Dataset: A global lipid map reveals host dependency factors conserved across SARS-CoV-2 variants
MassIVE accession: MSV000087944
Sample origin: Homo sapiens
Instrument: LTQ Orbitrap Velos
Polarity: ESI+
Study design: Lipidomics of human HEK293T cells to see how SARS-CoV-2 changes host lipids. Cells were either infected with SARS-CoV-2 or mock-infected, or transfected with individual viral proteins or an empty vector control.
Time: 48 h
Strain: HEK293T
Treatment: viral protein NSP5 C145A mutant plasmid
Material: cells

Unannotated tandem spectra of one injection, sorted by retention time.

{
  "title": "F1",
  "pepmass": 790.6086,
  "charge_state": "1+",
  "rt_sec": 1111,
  "peakList": {"184.0764": 352, "262.3226": 157, "591.6415": 110, "604.6471": 76, "605.6031": 625, "610.6644": 261, "628.7275": 139, "649.5410": 832, "731.6684": 63, "732.6246": 1000}
}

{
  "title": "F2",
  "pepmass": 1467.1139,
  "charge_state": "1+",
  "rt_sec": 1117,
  "peakList": {"732.6418": 494, "733.6573": 1000, "734.6642": 940, "735.6730": 345, "746.6143": 71, "747.6948": 126, "748.7001": 141, "749.6383": 78, "916.8014": 60, "917.7084": 59}
}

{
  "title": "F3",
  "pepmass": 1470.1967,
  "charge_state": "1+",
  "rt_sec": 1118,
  "peakList": {"732.5857": 913, "733.6123": 778, "738.0908": 68, "738.7794": 635, "739.7084": 552, "746.7096": 105, "747.6828": 63, "752.8242": 43, "915.5709": 1000, "916.6694": 980}
}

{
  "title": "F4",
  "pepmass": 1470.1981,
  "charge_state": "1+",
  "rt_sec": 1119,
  "peakList": {"720.7352": 34, "731.9492": 79, "732.6100": 904, "733.6611": 32, "738.5804": 801, "746.5886": 111, "752.7283": 39, "915.0734": 322, "915.7118": 1000, "916.7275": 33}
}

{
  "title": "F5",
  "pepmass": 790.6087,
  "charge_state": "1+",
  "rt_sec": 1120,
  "peakList": {"184.0277": 355, "605.6116": 127, "649.5283": 123, "731.6060": 39, "732.5786": 1000}
}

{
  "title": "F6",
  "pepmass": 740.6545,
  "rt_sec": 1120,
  "peakList": {"184.0741": 1000, "185.0777": 238, "186.0785": 110}
}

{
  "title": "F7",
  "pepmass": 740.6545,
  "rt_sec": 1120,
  "peakList": {"184.0661": 1000, "185.0210": 232, "186.0454": 118, "599.5993": 64, "722.6520": 169}
}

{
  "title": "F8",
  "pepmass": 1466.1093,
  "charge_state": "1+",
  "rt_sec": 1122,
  "peakList": {"732.0252": 47, "732.6692": 651, "733.6119": 1000, "734.6207": 553, "746.6046": 92, "747.6239": 158, "748.6486": 101, "916.7113": 64, "917.7554": 30, "1407.2576": 40}
}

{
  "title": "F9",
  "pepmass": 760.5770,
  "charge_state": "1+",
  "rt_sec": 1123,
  "peakList": {"146.9823": 40, "184.0739": 1000, "185.0775": 226, "186.0782": 82, "577.5649": 270, "701.5576": 93}
}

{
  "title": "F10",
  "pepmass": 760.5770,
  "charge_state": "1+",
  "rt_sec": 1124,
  "peakList": {"184.0228": 572, "185.0323": 127, "186.0198": 36, "577.6122": 41, "700.9413": 101, "701.5923": 1000}
}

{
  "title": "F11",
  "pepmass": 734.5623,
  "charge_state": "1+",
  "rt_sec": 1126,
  "peakList": {"184.0592": 1000, "185.0365": 277, "186.0244": 115}
}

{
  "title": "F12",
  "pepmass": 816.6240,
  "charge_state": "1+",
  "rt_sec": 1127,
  "peakList": {"630.5427": 39, "631.7244": 124, "675.6438": 78, "758.0398": 108, "758.6660": 1000}
}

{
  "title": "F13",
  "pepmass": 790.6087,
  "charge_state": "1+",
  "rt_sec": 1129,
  "peakList": {"605.6351": 102, "649.5670": 1000, "732.6240": 103}
}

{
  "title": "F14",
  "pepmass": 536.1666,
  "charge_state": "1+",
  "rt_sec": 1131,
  "peakList": {"149.0456": 368, "167.0562": 233, "221.0853": 71, "223.0646": 96, "239.0962": 74, "281.0523": 334, "299.0630": 1000, "344.9779": 206, "359.0299": 156, "415.0385": 368}
}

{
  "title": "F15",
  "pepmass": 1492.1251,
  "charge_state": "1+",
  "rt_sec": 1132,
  "peakList": {"732.6220": 605, "733.6033": 851, "734.6072": 410, "747.5714": 107, "758.5854": 589, "759.5947": 1000, "760.6064": 399, "772.5410": 95, "773.6523": 95, "774.6597": 74}
}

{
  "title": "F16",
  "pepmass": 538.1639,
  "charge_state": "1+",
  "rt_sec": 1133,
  "peakList": {"281.0601": 175, "282.0811": 116, "283.0703": 205, "503.6764": 34, "505.0858": 609, "519.4595": 30, "520.5425": 179, "521.1643": 1000}
}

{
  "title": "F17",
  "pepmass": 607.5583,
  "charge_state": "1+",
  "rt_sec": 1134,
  "peakList": {"135.0985": 127, "247.2147": 201, "248.2373": 187, "265.2314": 1000, "266.2332": 860, "267.2411": 423, "268.2482": 298, "321.2248": 118, "322.2964": 173, "532.5522": 203}
}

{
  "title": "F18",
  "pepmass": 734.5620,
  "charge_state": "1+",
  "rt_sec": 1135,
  "peakList": {"184.0930": 1000, "185.0712": 362, "186.1157": 144}
}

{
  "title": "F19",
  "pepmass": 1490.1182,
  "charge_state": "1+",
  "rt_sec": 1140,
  "peakList": {"732.5565": 877, "746.5673": 129, "757.5792": 47, "758.5950": 1000, "772.6237": 140, "915.5801": 48, "941.5747": 56, "1431.0936": 65}
}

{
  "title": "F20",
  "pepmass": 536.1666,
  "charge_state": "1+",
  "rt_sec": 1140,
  "peakList": {"149.0455": 385, "167.0561": 228, "221.0852": 68, "223.0646": 88, "239.0960": 81, "281.0521": 317, "299.0630": 1000, "344.9777": 250, "359.0295": 161, "415.0384": 318}
}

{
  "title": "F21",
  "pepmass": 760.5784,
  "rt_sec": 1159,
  "peakList": {"184.0741": 1000, "185.0777": 211, "186.0785": 80}
}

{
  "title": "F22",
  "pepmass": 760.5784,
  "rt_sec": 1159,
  "peakList": {"184.0331": 1000, "185.0556": 229, "186.0278": 80, "478.3074": 69, "506.3027": 57}
}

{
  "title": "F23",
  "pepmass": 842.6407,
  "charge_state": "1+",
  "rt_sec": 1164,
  "peakList": {"560.3118": 77, "643.6137": 70, "656.6268": 102, "657.5955": 630, "659.5729": 112, "701.5428": 648, "760.5190": 209, "782.6886": 96, "783.5851": 848, "784.5897": 1000}
}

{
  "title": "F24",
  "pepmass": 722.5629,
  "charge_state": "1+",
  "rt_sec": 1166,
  "peakList": {"184.0740": 1000, "185.0775": 284, "186.0785": 117, "722.5599": 55}
}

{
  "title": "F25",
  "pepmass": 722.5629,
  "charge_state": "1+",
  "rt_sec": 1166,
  "peakList": {"184.0199": 1000, "185.0151": 316, "186.0763": 121, "598.5276": 113, "705.5621": 50, "722.5673": 85}
}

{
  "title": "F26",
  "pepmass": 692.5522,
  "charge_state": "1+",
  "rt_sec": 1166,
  "peakList": {"184.0741": 1000, "185.0778": 256, "186.0785": 118, "692.5557": 82}
}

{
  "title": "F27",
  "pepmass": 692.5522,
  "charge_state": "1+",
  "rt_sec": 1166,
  "peakList": {"184.0288": 1000, "185.0061": 286, "186.0287": 116, "451.3213": 37, "452.3739": 34}
}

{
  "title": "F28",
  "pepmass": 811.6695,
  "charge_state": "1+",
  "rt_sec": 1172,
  "peakList": {"184.0549": 231, "506.2471": 47, "528.2841": 104, "529.3711": 70, "605.5986": 50, "714.6010": 164, "752.5527": 60, "753.6832": 1000, "793.6250": 42, "794.5648": 72}
}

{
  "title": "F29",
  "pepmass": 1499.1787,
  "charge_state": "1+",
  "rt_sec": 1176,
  "peakList": {"746.5948": 1000, "747.4668": 49, "752.8561": 101, "753.6698": 961, "760.6200": 140, "767.7013": 146, "929.6973": 60, "936.7622": 48, "1440.1167": 71}
}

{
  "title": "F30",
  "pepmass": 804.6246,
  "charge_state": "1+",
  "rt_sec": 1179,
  "peakList": {"102.0553": 69, "125.0008": 61, "146.9828": 101, "184.0741": 1000, "279.2670": 58, "297.2725": 59, "393.7679": 86, "605.5496": 383, "619.5673": 225, "663.5370": 140}
}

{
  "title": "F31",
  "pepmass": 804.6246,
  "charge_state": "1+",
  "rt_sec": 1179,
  "peakList": {"605.5297": 1000, "619.5703": 505, "663.5266": 303, "746.5985": 970}
}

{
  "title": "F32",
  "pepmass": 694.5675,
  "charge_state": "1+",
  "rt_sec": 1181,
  "peakList": {"184.0740": 1000, "185.0776": 271, "186.0783": 125}
}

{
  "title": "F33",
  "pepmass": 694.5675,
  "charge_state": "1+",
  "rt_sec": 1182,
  "peakList": {"184.0282": 1000, "185.0322": 314, "186.0355": 146}
}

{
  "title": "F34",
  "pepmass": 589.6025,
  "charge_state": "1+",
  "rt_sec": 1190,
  "peakList": {"299.1667": 63, "338.8420": 59, "421.4906": 127, "461.2835": 109, "471.7711": 71, "513.6954": 375, "531.5545": 1000, "544.5143": 73, "553.6636": 64, "571.4777": 234}
}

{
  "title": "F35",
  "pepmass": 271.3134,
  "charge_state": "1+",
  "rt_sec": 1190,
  "peakList": {"75.0600": 71, "82.1143": 1000, "95.0802": 91, "109.0583": 146, "131.1728": 213, "135.1066": 243, "240.2928": 687, "253.2486": 271, "254.2643": 300, "254.9417": 187}
}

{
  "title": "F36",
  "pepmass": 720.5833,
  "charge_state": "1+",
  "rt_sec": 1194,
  "peakList": {"184.0742": 1000, "185.0778": 259, "186.0786": 105}
}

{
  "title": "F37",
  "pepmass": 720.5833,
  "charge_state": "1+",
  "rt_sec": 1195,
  "peakList": {"184.0390": 1000, "185.0294": 285, "186.0567": 131}
}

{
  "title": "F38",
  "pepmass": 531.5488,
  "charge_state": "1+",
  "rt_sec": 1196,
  "peakList": {"91.0440": 51, "94.0844": 43, "105.0004": 102, "118.0131": 48, "259.3125": 110, "271.3135": 1000, "280.1603": 44, "289.3232": 144, "324.0077": 43, "469.3912": 41}
}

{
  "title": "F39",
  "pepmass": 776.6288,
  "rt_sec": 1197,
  "peakList": {"385.3133": 229, "386.3145": 389, "387.3218": 266, "390.3333": 784, "391.3190": 1000, "392.3246": 593, "591.6401": 51, "635.5806": 98, "717.5934": 101, "758.6086": 283}
}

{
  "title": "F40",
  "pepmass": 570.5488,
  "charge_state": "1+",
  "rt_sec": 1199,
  "peakList": {"121.0270": 49, "123.0813": 42, "135.0852": 97, "149.1205": 51, "207.2658": 41, "225.1682": 481, "254.3190": 191, "272.3018": 1000, "328.3953": 138, "496.5885": 102}
}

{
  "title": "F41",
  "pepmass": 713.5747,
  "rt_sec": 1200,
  "peakList": {"323.9942": 39, "570.5524": 107, "571.5524": 130, "572.5558": 1000}
}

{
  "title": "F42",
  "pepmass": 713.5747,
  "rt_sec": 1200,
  "peakList": {"570.5939": 112, "571.6592": 153, "572.6154": 1000}
}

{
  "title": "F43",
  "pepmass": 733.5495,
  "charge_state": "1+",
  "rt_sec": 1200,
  "peakList": {"120.9667": 522, "145.9984": 53, "164.0091": 1000, "184.0742": 188, "225.2224": 40, "448.2830": 72, "570.5500": 810, "592.5320": 758, "690.5090": 186, "733.5507": 46}
}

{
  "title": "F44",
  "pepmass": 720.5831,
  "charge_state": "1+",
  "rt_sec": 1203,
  "peakList": {"184.0741": 1000, "185.0777": 263, "186.0785": 115}
}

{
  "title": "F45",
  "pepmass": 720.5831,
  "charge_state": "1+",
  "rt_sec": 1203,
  "peakList": {"184.0859": 1000, "185.0685": 325, "186.0666": 160}
}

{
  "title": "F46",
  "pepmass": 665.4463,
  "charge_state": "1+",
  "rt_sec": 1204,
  "peakList": {"184.1138": 438, "185.0952": 309, "381.3268": 413, "409.3375": 206, "564.5511": 453, "605.6452": 219, "608.6324": 421, "609.6339": 1000, "646.5627": 435, "647.6895": 695}
}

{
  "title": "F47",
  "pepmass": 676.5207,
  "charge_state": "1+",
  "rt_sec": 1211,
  "peakList": {"121.1020": 44, "266.2865": 92, "267.2888": 91, "311.2597": 653, "312.2631": 1000, "313.2657": 639, "364.2638": 65, "365.2661": 159, "366.2723": 61, "535.5122": 85}
}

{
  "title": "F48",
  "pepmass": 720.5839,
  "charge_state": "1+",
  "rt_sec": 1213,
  "peakList": {"184.0741": 1000, "185.0777": 263, "186.0786": 113}
}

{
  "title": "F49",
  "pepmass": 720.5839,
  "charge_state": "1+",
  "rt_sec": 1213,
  "peakList": {"184.0367": 1000, "185.0345": 327, "186.0176": 119}
}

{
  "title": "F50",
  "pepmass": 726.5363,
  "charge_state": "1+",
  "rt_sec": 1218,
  "peakList": {"361.2457": 172, "362.2802": 347, "363.2950": 257, "364.2827": 775, "365.2693": 1000, "366.2776": 516, "585.5000": 36, "683.5656": 44, "707.9690": 42, "708.5903": 407}
}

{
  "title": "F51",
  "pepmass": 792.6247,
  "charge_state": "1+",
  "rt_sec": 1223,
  "peakList": {"95.0861": 33, "104.1073": 110, "125.0003": 39, "146.9818": 38, "184.0741": 1000, "587.5472": 31, "651.5349": 155, "733.5151": 62}
}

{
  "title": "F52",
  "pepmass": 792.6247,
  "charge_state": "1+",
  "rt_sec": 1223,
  "peakList": {"184.0475": 183, "478.5685": 31, "605.5121": 65, "606.6163": 76, "607.5976": 381, "651.5497": 1000, "652.4175": 31, "733.6044": 286, "734.6181": 797, "774.6582": 83}
}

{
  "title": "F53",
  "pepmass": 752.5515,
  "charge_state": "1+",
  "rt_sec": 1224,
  "peakList": {"364.3156": 865, "365.3077": 1000, "366.2923": 488, "387.2990": 320, "388.3238": 665, "389.3437": 435, "390.3548": 298, "391.3359": 522, "392.3433": 236, "734.6284": 596}
}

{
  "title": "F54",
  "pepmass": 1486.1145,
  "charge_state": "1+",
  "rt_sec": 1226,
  "peakList": {"543.5809": 145, "726.5100": 892, "742.7831": 275, "744.7211": 181, "748.8636": 170, "751.8445": 129, "782.5845": 1000, "1113.8832": 187, "1118.9388": 491, "1133.9078": 518}
}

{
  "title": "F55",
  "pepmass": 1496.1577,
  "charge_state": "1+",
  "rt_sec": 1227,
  "peakList": {"734.6201": 619, "735.6159": 968, "736.6019": 384, "748.6329": 148, "749.6410": 136, "760.6038": 601, "761.6375": 1000, "762.6207": 484, "775.6232": 181, "1437.2125": 132}
}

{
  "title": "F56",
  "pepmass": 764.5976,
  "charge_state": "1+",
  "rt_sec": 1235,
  "peakList": {"184.0739": 1000, "185.0775": 439, "186.0783": 452, "187.0818": 106}
}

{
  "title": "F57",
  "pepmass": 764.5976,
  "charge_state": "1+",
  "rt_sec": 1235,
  "peakList": {"183.9932": 1000, "185.0072": 481, "186.0144": 535, "187.0626": 117}
}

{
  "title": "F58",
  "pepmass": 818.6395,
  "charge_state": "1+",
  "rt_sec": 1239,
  "peakList": {"184.1379": 51, "633.6423": 150, "677.6702": 132, "758.6959": 41, "760.6323": 1000}
}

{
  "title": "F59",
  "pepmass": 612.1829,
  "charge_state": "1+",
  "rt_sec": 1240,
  "peakList": {"149.0454": 293, "221.0852": 281, "239.0959": 318, "285.0107": 365, "287.0081": 324, "299.0629": 245, "301.0601": 231, "355.0713": 617, "356.0717": 379, "357.0691": 1000}
}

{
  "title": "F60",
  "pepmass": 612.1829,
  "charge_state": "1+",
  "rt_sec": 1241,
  "peakList": {"221.0505": 55, "223.0895": 30, "280.9930": 50, "283.1239": 42, "355.0940": 563, "356.0820": 439, "357.0858": 1000, "373.1226": 63, "579.2053": 75}
}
